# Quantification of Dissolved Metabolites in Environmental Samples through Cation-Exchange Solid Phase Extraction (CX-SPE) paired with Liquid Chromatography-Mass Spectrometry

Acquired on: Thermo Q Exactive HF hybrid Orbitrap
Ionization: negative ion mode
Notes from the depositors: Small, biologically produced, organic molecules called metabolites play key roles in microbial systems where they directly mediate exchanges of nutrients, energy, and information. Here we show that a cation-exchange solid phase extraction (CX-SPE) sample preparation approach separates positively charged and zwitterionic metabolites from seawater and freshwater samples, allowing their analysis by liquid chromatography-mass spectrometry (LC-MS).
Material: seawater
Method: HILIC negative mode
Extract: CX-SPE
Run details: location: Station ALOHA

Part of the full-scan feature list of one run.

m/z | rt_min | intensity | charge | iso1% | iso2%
82.029 | 0.43 | 5.0e5 | - | - | -
159.067 | 0.43 | 4.5e5 | - | - | -
61.987 | 0.55 | 2.5e6 | - | - | -
109.040 | 0.66 | 1.5e6 | 1 | 6 | -
130.040 | 0.67 | 6.3e5 | - | - | -
107.035 | 1.02 | 1.8e6 | - | - | -
132.056 | 1.02 | 1.4e6 | - | - | -
120.056 | 1.02 | 1.0e6 | 1 | 7 | 6
130.040 | 1.02 | 7.7e5 | - | - | -
107.043 | 1.02 | 7.1e5 | 1 | 5 | -
105.045 | 1.02 | 6.6e5 | - | - | -
131.035 | 1.02 | 6.1e5 | 1 | 10 | -
118.040 | 1.02 | 5.4e5 | - | - | -
171.067 | 1.02 | 5.2e5 | 1 | 12 | -
147.067 | 1.02 | 4.7e5 | 1 | 8 | -
65.013 | 1.08 | 1.9e6 | - | - | -
82.040 | 1.08 | 1.3e6 | - | - | -
92.024 | 1.08 | 1.1e6 | - | - | -
68.013 | 1.08 | 6.3e5 | - | - | -
82.029 | 1.08 | 5.5e5 | - | - | -
66.009 | 1.08 | 4.7e5 | - | - | -
65.013 | 1.24 | 1.1e6 | - | - | -
265.148 | 1.33 | 9.6e5 | 1 | 12 | 5
277.145 | 1.35 | 8.0e5 | 1 | 17 | -
249.150 | 1.35 | 6.4e5 | 1 | 14 | -
239.068 | 1.40 | 1.6e7 | 1 | 11 | 1
238.072 | 1.40 | 5.9e6 | - | - | -
222.077 | 1.41 | 3.3e6 | 1 | 13 | -
252.088 | 1.41 | 1.5e6 | 1 | 15 | -
421.113 | 1.41 | 9.7e5 | 1 | 28 | -
291.161 | 1.41 | 7.7e5 | 1 | 18 | -
255.026 | 1.41 | 6.7e5 | - | - | -
247.138 | 1.43 | 8.6e5 | - | - | -
265.160 | 1.43 | 4.5e5 | 1 | 20 | -
253.145 | 1.45 | 9.7e5 | 1 | 15 | -
224.057 | 1.45 | 7.3e5 | - | - | -
245.119 | 1.45 | 5.3e5 | 1 | 16 | -
199.170 | 1.46 | 1.1e7 | 1 | 13 | -
210.041 | 1.46 | 7.5e6 | 1 | 10 | 6
326.086 | 1.46 | 1.4e6 | 1 | 19 | 4
281.119 | 1.46 | 1.2e6 | 1 | 21 | -
219.139 | 1.46 | 1.1e6 | 1 | 14 | -
293.177 | 1.46 | 9.8e5 | 1 | 21 | 6
209.155 | 1.46 | 7.4e5 | 1 | 15 | -
227.990 | 1.46 | 7.2e5 | - | - | -
247.098 | 1.46 | 5.8e5 | - | - | -
193.087 | 1.48 | 6.5e5 | - | - | -
229.018 | 1.48 | 5.6e5 | - | - | -
226.995 | 1.48 | 4.9e5 | - | - | -
211.036 | 1.49 | 4.9e6 | 1 | 9 | -
185.154 | 1.49 | 1.5e6 | 1 | 13 | -
224.093 | 1.49 | 8.7e5 | - | - | -
92.024 | 1.49 | 7.6e5 | - | - | -
237.093 | 1.49 | 6.3e5 | 1 | 21 | -
231.103 | 1.49 | 5.9e5 | - | - | -
237.129 | 1.51 | 3.8e6 | 1 | 21 | -
255.103 | 1.51 | 1.0e6 | 1 | 19 | -
278.119 | 1.51 | 9.7e5 | 1 | 26 | -
233.021 | 1.51 | 5.2e5 | - | - | -
271.135 | 1.51 | 4.9e5 | 1 | 21 | -
171.139 | 1.53 | 6.2e6 | 1 | 10 | -
241.047 | 1.53 | 3.1e6 | 1 | 9 | -
257.119 | 1.53 | 6.4e5 | 1 | 18 | -
229.124 | 1.53 | 4.5e5 | - | - | -
196.025 | 1.54 | 1.1e6 | - | - | -
235.113 | 1.54 | 7.5e5 | 1 | 18 | -
213.150 | 1.54 | 5.4e5 | - | - | -
259.134 | 1.54 | 4.6e5 | - | - | -
253.087 | 1.56 | 1.1e7 | 1 | 16 | -
210.023 | 1.56 | 1.3e6 | - | - | -
217.087 | 1.56 | 1.1e6 | 1 | 13 | -
209.097 | 1.56 | 9.8e5 | 1 | 23 | -
279.034 | 1.56 | 6.6e5 | - | - | -
215.108 | 1.56 | 6.1e5 | 1 | 18 | -
217.123 | 1.56 | 5.0e5 | - | - | -
157.123 | 1.57 | 1.5e7 | 1 | 9 | -
243.103 | 1.57 | 1.0e6 | 1 | 13 | -
269.083 | 1.57 | 7.7e5 | 1 | 20 | -
259.098 | 1.57 | 5.8e5 | - | - | -
233.119 | 1.57 | 4.5e5 | - | - | -
298.055 | 1.59 | 1.8e7 | 1 | 17 | 5
194.082 | 1.59 | 5.3e6 | 1 | 9 | -
90.009 | 1.59 | 5.8e5 | - | - | -
194.046 | 1.60 | 2.8e6 | 1 | 10 | -
61.987 | 1.60 | 2.7e6 | - | - | -
202.108 | 1.60 | 8.0e5 | - | - | -
221.082 | 1.60 | 6.7e5 | - | - | -
197.020 | 1.60 | 5.5e5 | - | - | -
191.108 | 1.60 | 5.4e5 | - | - | -
179.071 | 1.60 | 5.2e5 | - | - | -
212.075 | 1.62 | 3.2e8 | 1 | 11 | 4
182.009 | 1.62 | 1.6e7 | 1 | 8 | 1
255.233 | 1.62 | 2.6e6 | - | - | -
138.019 | 1.62 | 2.2e6 | - | - | -
129.989 | 1.62 | 1.4e6 | - | - | -
267.067 | 1.62 | 1.1e6 | 1 | 16 | -
287.039 | 1.62 | 8.8e5 | - | - | -
141.000 | 1.62 | 7.3e5 | - | - | -
203.108 | 1.62 | 6.5e5 | - | - | -
203.071 | 1.62 | 6.2e5 | - | - | -
189.092 | 1.62 | 5.2e5 | - | - | -
114.935 | 1.62 | 4.9e5 | - | - | -
121.029 | 1.62 | 4.7e5 | - | - | -
227.038 | 1.63 | 2.0e7 | 1 | 10 | 4
106.040 | 1.63 | 1.7e7 | 1 | 4 | -
163.014 | 1.63 | 3.0e6 | 1 | 9 | -
177.092 | 1.63 | 2.7e6 | 1 | 10 | -
83.024 | 1.63 | 2.0e6 | - | - | -
272.024 | 1.63 | 2.0e6 | 1 | 12 | -
109.040 | 1.63 | 2.0e6 | - | - | -
65.013 | 1.63 | 1.8e6 | - | - | -
165.055 | 1.63 | 1.7e6 | - | - | -
91.029 | 1.63 | 1.5e6 | - | - | -
82.040 | 1.63 | 1.3e6 | - | - | -
132.056 | 1.63 | 1.2e6 | - | - | -
92.024 | 1.63 | 1.0e6 | - | - | -
120.056 | 1.63 | 8.5e5 | - | - | -
229.087 | 1.63 | 7.3e5 | - | - | -
147.067 | 1.63 | 6.0e5 | - | - | -
110.035 | 1.63 | 5.3e5 | - | - | -
123.055 | 1.63 | 4.9e5 | - | - | -
82.029 | 1.63 | 4.7e5 | - | - | -
163.062 | 1.63 | 4.5e5 | - | - | -
150.067 | 1.63 | 4.5e5 | - | - | -
143.107 | 1.65 | 9.7e6 | 1 | 10 | -
61.995 | 1.65 | 7.1e6 | - | - | -
207.139 | 1.65 | 7.1e5 | - | - | -
215.165 | 1.65 | 6.2e5 | - | - | -
223.113 | 1.65 | 4.8e5 | - | - | -
62.996 | 1.66 | 5.3e6 | - | - | -
226.010 | 1.66 | 9.1e5 | - | - | -
227.002 | 1.66 | 8.4e5 | - | - | -
314.068 | 1.66 | 7.4e5 | - | - | -
224.002 | 1.66 | 4.5e5 | - | - | -
210.060 | 1.66 | 4.5e5 | - | - | -
183.004 | 1.68 | 4.4e6 | 1 | 10 | -
211.000 | 1.68 | 2.9e6 | 1 | 6 | -
225.023 | 1.68 | 1.2e6 | 1 | 14 | -
177.030 | 1.68 | 7.4e5 | - | - | -
167.009 | 1.68 | 7.1e5 | - | - | -
121.029 | 1.68 | 6.3e5 | - | - | -
208.036 | 1.68 | 5.0e5 | - | - | -
210.041 | 1.69 | 6.5e6 | 1 | 9 | -
61.995 | 1.69 | 5.9e6 | - | - | -
213.023 | 1.69 | 5.3e6 | 1 | 9 | 4
177.055 | 1.69 | 1.4e6 | 1 | 9 | -
262.055 | 1.69 | 1.3e6 | 1 | 13 | -
230.013 | 1.69 | 1.1e6 | - | - | -
179.035 | 1.71 | 1.2e6 | 1 | 11 | -
224.056 | 1.71 | 8.6e5 | - | - | -
153.037 | 1.71 | 6.4e5 | - | - | -
175.076 | 1.71 | 4.8e5 | - | - | -
180.066 | 1.71 | 4.6e5 | - | - | -
244.029 | 1.73 | 3.3e6 | 1 | 9 | 3
163.076 | 1.73 | 8.6e5 | - | - | -
208.025 | 1.73 | 7.2e5 | - | - | -
166.014 | 1.74 | 2.6e6 | 1 | 9 | -
205.087 | 1.74 | 7.6e5 | - | - | -
251.072 | 1.74 | 7.4e5 | 1 | 17 | -
207.082 | 1.76 | 4.8e6 | 1 | 15 | 2
241.018 | 1.76 | 1.9e6 | 1 | 11 | 5
191.071 | 1.76 | 6.9e5 | - | - | -
129.091 | 1.79 | 4.1e6 | 1 | 7 | -
215.002 | 1.79 | 3.4e6 | 1 | 9 | 5
165.019 | 1.79 | 2.2e6 | 1 | 8 | -
201.982 | 1.80 | 1.1e6 | - | - | -
225.056 | 1.80 | 7.0e5 | - | - | -
171.102 | 1.82 | 1.4e6 | 1 | 8 | -
226.995 | 1.82 | 1.4e6 | 1 | 10 | -
182.155 | 1.82 | 9.9e5 | - | - | -
173.118 | 1.82 | 5.6e5 | - | - | -
181.991 | 1.85 | 4.3e7 | 1 | 8 | 4
118.029 | 1.85 | 5.8e5 | - | - | -
196.061 | 1.86 | 2.1e6 | 1 | 11 | -
213.015 | 1.86 | 1.2e6 | - | - | -
132.988 | 1.88 | 1.8e6 | - | - | -
227.002 | 1.88 | 6.9e5 | 1 | 11 | -
149.060 | 1.89 | 8.8e6 | 1 | 9 | -
152.035 | 1.89 | 6.2e5 | - | - | -
197.986 | 1.93 | 5.0e5 | - | - | -
183.012 | 1.94 | 8.8e5 | 1 | 10 | -
230.013 | 1.96 | 7.5e6 | 1 | 8 | 5
166.014 | 1.96 | 6.3e6 | 1 | 8 | -
184.991 | 1.96 | 1.4e6 | 1 | 7 | -
200.986 | 1.96 | 9.6e5 | 1 | 5 | -
243.034 | 1.97 | 1.1e6 | 1 | 9 | -
179.071 | 1.97 | 4.6e5 | - | - | -
165.055 | 1.99 | 5.8e6 | - | - | -
256.237 | 2.00 | 5.7e5 | - | - | -
237.125 | 2.00 | 4.5e5 | - | - | -
248.974 | 2.02 | 1.8e7 | 1 | 2 | -
115.075 | 2.02 | 1.3e7 | 1 | 7 | -
135.044 | 2.02 | 2.6e6 | - | - | -
93.034 | 2.02 | 2.4e6 | 1 | 7 | -
283.265 | 2.02 | 1.7e6 | - | - | -
229.018 | 2.02 | 1.4e6 | - | - | -
410.096 | 2.02 | 7.6e5 | 1 | 31 | -
183.102 | 2.02 | 6.6e5 | - | - | -
220.989 | 2.02 | 6.3e5 | - | - | -
205.160 | 2.02 | 6.0e5 | - | - | -
